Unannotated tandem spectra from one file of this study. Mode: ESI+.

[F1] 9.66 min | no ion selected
TOP [above 50% of base peak]	208.24; 215.50; 185.40; 261.35; 261.60; 275.20; 280.10
HIGH [20-50%]	196.00; 200.50; 202.05; 211.30; 240.80; 246.50; 255.20; 257.40; 258.87; 281.30; 284.20; 296.20; 297.30; 347.00; 353.30

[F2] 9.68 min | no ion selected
TOP [above 50% of base peak]	208.10; 211.30; 213.40; 248.30
HIGH [20-50%]	208.30; 328.90; 185.30; 197.00; 199.10; 200.40; 202.80; 206.70; 217.30; 225.30; 227.50; 229.50; 229.80; 248.00; 273.50; 280.90; 298.10; 300.10

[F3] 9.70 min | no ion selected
TOP [above 50% of base peak]	243.24; 261.30; 273.40; 249.30; 257.20; 261.50
HIGH [20-50%]	205.10; 207.93; 210.73; 211.37; 216.30; 216.92; 219.90; 225.10; 227.20; 231.50; 251.40; 262.50; 272.30; 281.40; 298.30; 309.00

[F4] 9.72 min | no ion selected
TOP [above 50% of base peak]	280.80; 202.40
HIGH [20-50%]	239.20; 240.50; 261.14; 322.70; 400.60; 186.00; 188.10; 190.10; 207.80; 208.00; 211.40; 240.00; 262.10; 276.80; 302.20; 309.20; 316.30; 327.07; 344.10; 405.40

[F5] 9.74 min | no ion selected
TOP [above 50% of base peak]	272.20; 202.00; 261.11; 208.45; 210.90; 221.00; 228.50; 261.05; 383.50
HIGH [20-50%]	190.30; 197.20; 199.20; 204.60; 205.40; 207.90; 209.80; 211.20; 213.50; 223.40; 226.30; 228.90; 231.00

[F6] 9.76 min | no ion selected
TOP [above 50% of base peak]	188.10; 208.20; 328.20; 408.40; 193.25; 200.30; 202.20; 209.30; 233.50; 261.10; 261.60; 277.30; 310.57; 320.40; 322.70; 326.50; 334.10; 396.60; 399.20; 405.60
HIGH [20-50%]	203.20; 210.60

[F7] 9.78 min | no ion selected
TOP [above 50% of base peak]	198.30; 202.40; 207.60; 232.00; 261.36; 262.10; 291.80; 316.30; 408.50; 193.20; 208.10; 210.70; 213.00; 214.40; 217.10; 223.10; 254.40; 270.05; 276.10; 281.20; 326.80; 356.30

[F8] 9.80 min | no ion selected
TOP [above 50% of base peak]	208.20; 322.60; 202.30; 261.11; 262.40; 291.70; 337.50
HIGH [20-50%]	209.80; 211.05; 233.20; 239.00; 261.05; 261.60; 306.27; 195.90; 200.10; 200.40; 201.10; 217.90; 218.90; 227.00; 229.00

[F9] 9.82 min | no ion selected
TOP [above 50% of base peak]	208.20; 213.40; 207.95; 215.00; 246.90; 261.16; 292.40; 359.10; 360.20; 395.30
HIGH [20-50%]	187.40; 188.30; 206.20; 208.40; 210.10; 211.40; 212.30; 212.90; 213.10; 226.20; 228.20; 230.23

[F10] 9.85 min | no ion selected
TOP [above 50% of base peak]	213.30; 272.00; 242.10; 249.10; 300.30; 302.40; 419.10
HIGH [20-50%]	196.30; 205.75; 212.00; 229.40; 261.22; 268.90; 280.50; 281.80; 288.47; 313.40; 317.90; 329.10; 337.10; 339.30; 356.60

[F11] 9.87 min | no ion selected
TOP [above 50% of base peak]	209.14; 210.90; 211.10; 245.50; 417.10; 420.30; 420.70; 422.70; 196.10; 196.30; 206.10; 206.30; 208.00; 208.20; 211.52; 219.40; 225.20; 227.00; 229.30; 232.10; 238.95; 240.20

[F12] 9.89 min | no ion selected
TOP [above 50% of base peak]	211.14; 261.90; 260.90; 198.20; 218.90; 227.20; 252.00; 263.60; 310.20; 359.30
HIGH [20-50%]	206.40; 208.50; 210.80; 212.30; 228.10; 228.50; 228.90; 229.20; 241.50; 245.30; 252.30; 268.10

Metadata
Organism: Homo sapiens
Acquired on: ABI Sciex 5500 QTrap
Treatment: TVB-2640
Medium: RPMI-1640 with 10% dialyzed FBS
Method: HILIC, ZIC-HILIC, triple-quadrupole precursor ion scan m/z 85
Time: 24 h
Dose: 20 nM
Material: breast cancer cells
Strain: BT-474
Study: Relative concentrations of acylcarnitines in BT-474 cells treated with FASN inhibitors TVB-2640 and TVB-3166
